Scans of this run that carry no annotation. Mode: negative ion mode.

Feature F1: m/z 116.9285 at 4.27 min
<peaks>
99.9258	109
116.9286	1000
</peaks>

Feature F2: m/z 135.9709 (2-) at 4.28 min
<peaks>
79.9570	8
80.9649	54
105.9604	29
109.9420	44
135.9710	1000
147.0667	5
154.1718	5
</peaks>

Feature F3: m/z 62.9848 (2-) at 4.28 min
<peaks>
62.9849	1000
62.9920	312
</peaks>

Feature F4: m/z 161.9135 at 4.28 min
<peaks>
61.9878	23
115.9207	1000
161.9136	276
</peaks>

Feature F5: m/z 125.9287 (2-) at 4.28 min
<peaks>
50.0434	9
50.1138	9
54.5902	8
57.2342	8
60.0634	9
62.8254	11
67.4858	9
74.8137	11
77.4349	10
88.1237	10
88.4874	10
99.9911	11
102.7451	9
104.5828	10
121.5064	12
125.9289	1000
141.1358	13
</peaks>

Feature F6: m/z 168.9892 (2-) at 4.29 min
<peaks>
56.2494	39
66.4377	43
68.8170	43
77.2907	38
79.5945	42
80.4859	44
88.3795	43
91.1930	45
91.2151	36
91.6320	46
102.3422	43
116.6381	41
125.0974	91
139.8924	45
168.9893	1000
</peaks>

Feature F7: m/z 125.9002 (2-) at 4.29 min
<peaks>
50.4959	7
51.1026	9
52.9626	9
58.5662	7
59.3213	8
64.9153	9
65.5074	9
69.1489	10
70.9890	8
81.3983	8
88.2188	8
91.7721	7
105.2084	8
125.8999	1000
140.9433	11
</peaks>

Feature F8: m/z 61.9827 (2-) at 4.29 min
<peaks>
61.9878	1000
</peaks>

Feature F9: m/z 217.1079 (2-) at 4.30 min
<peaks>
60.6596	38
63.1030	37
69.7259	38
73.1098	38
75.4478	43
85.0657	47
87.0450	59
91.6333	82
99.1263	36
108.3380	42
114.7057	36
131.0351	1000
137.0245	669
145.4092	40
146.1171	42
156.7370	46
217.1081	475
222.2333	43
</peaks>

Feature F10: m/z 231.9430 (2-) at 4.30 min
<peaks>
50.2996	44
50.8355	56
54.4359	42
54.5489	40
60.8085	52
61.9878	1000
64.1695	49
65.1298	49
95.3713	47
109.2569	43
111.6418	47
112.8826	46
128.2960	49
146.9661	293
151.1145	56
193.3673	52
193.4678	62
218.3634	62
</peaks>

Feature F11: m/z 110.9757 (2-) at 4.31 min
<peaks>
79.9571	89
80.9649	18
95.9521	18
110.9758	1000
</peaks>

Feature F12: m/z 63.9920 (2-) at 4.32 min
<peaks>
63.9921	1000
</peaks>

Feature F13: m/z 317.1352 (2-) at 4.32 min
<peaks>
61.9878	1000
146.9662	36
</peaks>

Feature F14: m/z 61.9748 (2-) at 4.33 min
<peaks>
61.9878	1000
</peaks>

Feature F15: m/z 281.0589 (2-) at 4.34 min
<peaks>
77.0200	82
79.9571	92
83.2210	108
94.8950	88
96.9601	201
104.5334	94
114.2309	94
168.6648	98
171.9218	83
229.0123	112
258.8029	91
267.3109	94
281.0595	1000
306.8653	110
350.5914	98
413.3820	102
435.9903	96
520.2038	104
</peaks>

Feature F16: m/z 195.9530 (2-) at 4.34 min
<peaks>
59.0788	34
59.1392	34
61.9878	75
63.6079	37
63.9510	38
68.1856	35
88.8793	38
98.1019	38
104.0437	47
110.9758	1000
111.1689	50
129.5234	44
129.8745	43
138.4152	45
145.2846	39
156.7698	40
170.7879	39
190.2957	42
</peaks>

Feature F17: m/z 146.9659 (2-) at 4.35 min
<peaks>
61.9878	1000
146.9660	22
</peaks>

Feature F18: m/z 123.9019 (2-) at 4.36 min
<peaks>
51.6849	6
66.5876	6
66.9945	6
67.5432	7
73.2060	6
74.9146	8
79.4405	7
87.8373	7
91.6335	14
101.4377	8
112.7191	8
119.7161	7
123.9021	1000
130.6337	8
138.1851	7
</peaks>

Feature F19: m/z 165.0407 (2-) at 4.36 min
<peaks>
74.9904	29
79.9571	48
92.0266	347
93.0013	21
93.0345	318
96.9601	128
136.0166	466
137.0245	1000
149.0096	710
</peaks>

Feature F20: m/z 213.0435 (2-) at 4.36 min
<peaks>
53.9941	34
61.4127	30
95.3262	29
96.9601	931
98.0031	29
100.1749	27
105.2790	28
114.9362	39
144.2266	28
146.7452	31
150.9211	142
168.9898	34
177.2058	29
179.6206	30
209.3814	38
213.0440	1000
219.3282	34
230.4990	42
</peaks>

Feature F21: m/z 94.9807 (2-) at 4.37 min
<peaks>
51.9338	7
57.0366	8
57.3735	8
62.2509	7
70.5036	8
75.9022	8
76.0476	8
79.2357	8
79.9571	271
81.8649	7
84.1540	8
92.0394	8
94.9808	1000
103.1871	8
</peaks>

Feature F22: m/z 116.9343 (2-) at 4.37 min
<peaks>
91.6332	43
99.9258	515
116.9345	1000
</peaks>

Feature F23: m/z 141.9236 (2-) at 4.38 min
<peaks>
55.7877	40
60.5019	33
60.9417	34
61.0456	30
64.0223	29
72.8866	31
76.7609	36
82.5862	39
87.4830	34
87.7249	32
91.6336	62
95.9769	34
99.9258	1000
108.2294	37
109.9340	619
116.4789	31
133.5018	43
141.9240	319
</peaks>

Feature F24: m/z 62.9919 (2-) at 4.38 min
<peaks>
62.9849	1000
62.9920	321
</peaks>

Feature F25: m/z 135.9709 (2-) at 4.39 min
<peaks>
80.9649	49
105.9605	26
109.9420	43
135.9711	1000
</peaks>

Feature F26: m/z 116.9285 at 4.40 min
<peaks>
73.0291	5
99.9258	104
116.9286	1000
</peaks>

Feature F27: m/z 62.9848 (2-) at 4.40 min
<peaks>
62.9849	1000
62.9920	316
</peaks>

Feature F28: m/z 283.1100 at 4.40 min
<peaks>
267.0788	18
283.1105	1000
</peaks>

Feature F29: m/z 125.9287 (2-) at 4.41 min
<peaks>
60.5792	11
77.2385	10
80.1610	11
84.7682	12
93.6100	13
125.9289	1000
130.2053	12
136.8629	12
140.3108	11
</peaks>

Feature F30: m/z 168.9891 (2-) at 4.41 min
<peaks>
50.3383	34
60.1223	35
62.4738	45
70.7866	35
83.8752	39
91.6331	38
97.0655	40
97.5832	40
101.1774	45
103.6596	46
144.7180	46
160.0644	43
168.9896	1000
187.3757	45
</peaks>

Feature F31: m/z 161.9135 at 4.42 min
<peaks>
115.9208	1000
161.9137	280
</peaks>

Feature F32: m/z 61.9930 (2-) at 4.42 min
<peaks>
61.9878	1000
</peaks>

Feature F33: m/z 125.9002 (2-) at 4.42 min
<peaks>
54.6684	9
56.7773	9
56.8459	9
58.0534	8
58.2323	8
65.6300	8
68.1111	9
71.6531	9
73.0830	9
74.1221	10
80.8296	10
125.8999	1000
</peaks>

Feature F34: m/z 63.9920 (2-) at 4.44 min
<peaks>
63.9921	1000
</peaks>

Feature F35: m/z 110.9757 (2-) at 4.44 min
<peaks>
79.9571	96
80.9648	12
95.9522	25
98.2191	7
110.9758	1000
</peaks>

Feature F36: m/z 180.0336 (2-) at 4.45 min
<peaks>
61.9878	34
65.6933	21
79.9571	826
94.9809	24
97.4746	23
105.9677	22
116.0718	623
117.6386	20
118.1673	22
128.2686	22
133.8099	23
154.5837	24
160.3827	21
164.5372	23
171.7048	23
172.8348	24
180.0338	1000
196.3714	23
</peaks>

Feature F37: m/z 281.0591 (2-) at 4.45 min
<peaks>
54.0388	85
70.5148	104
79.9571	561
91.6338	344
96.9600	1000
120.3068	89
140.5844	96
141.8393	105
146.8576	96
152.1965	111
159.2298	113
182.2064	84
224.0661	111
224.6845	99
235.1678	92
241.0815	139
252.0117	98
281.0583	848
</peaks>

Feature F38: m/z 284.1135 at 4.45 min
<peaks>
154.1104	7
259.8956	7
284.1139	1000
</peaks>

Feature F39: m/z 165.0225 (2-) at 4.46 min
<peaks>
74.9904	50
79.9571	177
92.0267	220
93.0013	24
93.0345	216
94.9807	30
101.0607	21
136.0167	315
137.0245	648
149.0096	1000
165.0228	472
</peaks>

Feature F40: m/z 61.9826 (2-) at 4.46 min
<peaks>
61.9878	1000
</peaks>

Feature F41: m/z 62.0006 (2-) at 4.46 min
<peaks>
61.9878	1000
</peaks>

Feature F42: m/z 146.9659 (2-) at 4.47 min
<peaks>
61.9878	1000
146.9661	26
</peaks>

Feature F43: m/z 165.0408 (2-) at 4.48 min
<peaks>
74.9904	49
79.9571	144
92.0266	128
93.0012	25
93.0345	137
94.9807	43
136.0166	214
137.0245	418
149.0096	1000
165.0410	418
</peaks>

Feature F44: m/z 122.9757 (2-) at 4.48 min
<peaks>
64.9698	13
79.9571	521
94.9808	500
122.9758	1000
</peaks>

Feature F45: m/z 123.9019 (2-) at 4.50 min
<peaks>
53.7652	5
58.4254	6
60.9720	6
61.7954	6
62.0793	7
65.4669	6
70.1340	6
70.5553	5
70.7943	5
78.9190	7
79.9571	46
92.4579	7
94.9807	15
95.9844	13
123.9021	1000
</peaks>

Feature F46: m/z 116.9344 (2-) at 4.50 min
<peaks>
99.9258	516
116.9345	1000
</peaks>

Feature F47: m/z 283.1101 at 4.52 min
<peaks>
72.0931	6
82.8773	6
95.9526	8
101.9720	6
134.8584	7
142.9559	7
183.1389	13
185.0463	7
226.7570	8
249.9653	8
283.1106	1000
</peaks>

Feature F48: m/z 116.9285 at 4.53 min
<peaks>
73.0291	7
99.9258	106
116.9286	1000
</peaks>

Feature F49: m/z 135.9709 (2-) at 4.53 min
<peaks>
79.9570	6
80.9649	66
91.6329	7
105.9604	19
109.9421	42
135.9711	1000
</peaks>

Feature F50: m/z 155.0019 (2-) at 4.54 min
<peaks>
50.0199	6
50.9275	6
51.9096	5
52.6482	6
62.6490	6
64.4103	6
72.7096	6
79.5831	6
83.0500	124
95.0501	46
95.9524	7
96.9600	257
107.0728	7
111.0450	9
113.0609	116
134.5530	7
137.0608	33
155.0021	1000
</peaks>

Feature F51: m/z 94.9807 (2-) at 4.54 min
<peaks>
79.9571	276
94.9808	1000
</peaks>

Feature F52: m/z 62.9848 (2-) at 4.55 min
<peaks>
62.9849	1000
62.9921	320
</peaks>

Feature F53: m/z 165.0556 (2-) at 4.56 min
<peaks>
74.9904	45
80.9649	22
92.0266	35
93.0013	29
93.0345	53
136.0166	51
137.0245	101
149.0096	1000
165.0557	247
</peaks>

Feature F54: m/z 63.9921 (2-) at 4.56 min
<peaks>
63.9620	14
63.9921	1000
</peaks>

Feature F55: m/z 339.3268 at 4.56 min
<peaks>
339.2000	46
339.3271	1000
</peaks>

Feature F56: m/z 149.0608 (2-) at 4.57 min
<peaks>
52.9970	5
92.0266	21
93.0345	32
114.9365	6
120.0217	43
149.0609	1000
</peaks>

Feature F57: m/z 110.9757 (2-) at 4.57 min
<peaks>
79.9570	90
80.9649	12
91.6318	22
91.6348	11
95.9346	11
95.9523	24
110.9758	1000
</peaks>

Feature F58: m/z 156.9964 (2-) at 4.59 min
<peaks>
54.5864	16
57.5644	15
60.3740	15
63.7299	13
66.7921	17
75.3395	16
79.9570	18
84.0890	16
86.7133	21
93.0347	31
93.2928	17
95.5166	20
105.2023	16
113.0608	23
114.9577	16
150.3468	17
156.9966	1000
</peaks>

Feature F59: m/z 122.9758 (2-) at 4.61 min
<peaks>
64.9697	19
79.9571	497
94.9808	481
122.9758	1000
</peaks>

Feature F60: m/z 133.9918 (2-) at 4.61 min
<peaks>
80.9649	1000
133.9918	468
</peaks>

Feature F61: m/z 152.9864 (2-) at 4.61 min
<peaks>
76.9699	113
79.9571	292
96.9600	23
120.9602	1000
152.9864	852
</peaks>

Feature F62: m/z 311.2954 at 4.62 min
<peaks>
311.1688	91
311.2956	1000
</peaks>

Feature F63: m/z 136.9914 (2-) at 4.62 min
<peaks>
59.0133	11
64.9698	92
73.0291	43
79.9571	364
91.6337	10
93.0345	26
136.9915	1000
</peaks>

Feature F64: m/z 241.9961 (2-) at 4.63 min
<peaks>
79.9570	259
140.0034	80
155.9888	62
157.2012	22
160.7250	22
185.0155	85
197.9868	142
203.9653	399
208.0074	174
218.9763	1000
219.9792	72
222.9822	23
235.9554	29
237.0214	444
238.0244	29
241.9964	78
252.0211	628
253.0242	71
</peaks>

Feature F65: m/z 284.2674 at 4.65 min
<peaks>
284.2676	1000
</peaks>

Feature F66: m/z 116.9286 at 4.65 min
<peaks>
73.0291	8
99.9258	103
116.9286	1000
</peaks>

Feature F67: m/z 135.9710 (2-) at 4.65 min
<peaks>
80.9649	64
82.9607	71
105.9605	35
109.9422	26
135.9710	1000
</peaks>

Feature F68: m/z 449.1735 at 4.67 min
<peaks>
76.0001	124
97.0316	139
133.8380	167
144.8801	155
210.2186	180
229.0668	186
265.7817	194
279.9379	174
283.2645	1000
414.4295	201
427.1652	189
</peaks>

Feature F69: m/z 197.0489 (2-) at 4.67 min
<peaks>
79.9570	68
94.9808	122
165.0227	12
197.0490	1000
</peaks>

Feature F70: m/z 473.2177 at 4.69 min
<peaks>
59.0133	1000
</peaks>

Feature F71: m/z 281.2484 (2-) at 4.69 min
<peaks>
79.9570	6
96.9601	9
281.2486	1000
</peaks>

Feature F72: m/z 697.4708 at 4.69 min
<peaks>
283.2643	1000
</peaks>

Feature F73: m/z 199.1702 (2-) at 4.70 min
<peaks>
53.5709	8
59.2527	8
63.6938	10
77.8472	9
80.9420	10
83.5056	9
91.0423	9
96.9602	70
96.9765	16
100.2466	8
107.4103	9
116.2618	11
116.9267	8
128.5971	8
142.5131	9
153.7879	9
170.9853	52
199.1705	1000
</peaks>

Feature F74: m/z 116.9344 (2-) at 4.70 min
<peaks>
73.0291	44
91.6325	43
99.9258	488
116.9344	1000
</peaks>

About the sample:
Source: Mus musculus
Instrument: Thermo Exactive Plus Orbitrap
Genotype: wild type
Treatment: LPS
Material: bone marrow-derived macrophages
Method: HILIC, negative mode
Time: 9 h
This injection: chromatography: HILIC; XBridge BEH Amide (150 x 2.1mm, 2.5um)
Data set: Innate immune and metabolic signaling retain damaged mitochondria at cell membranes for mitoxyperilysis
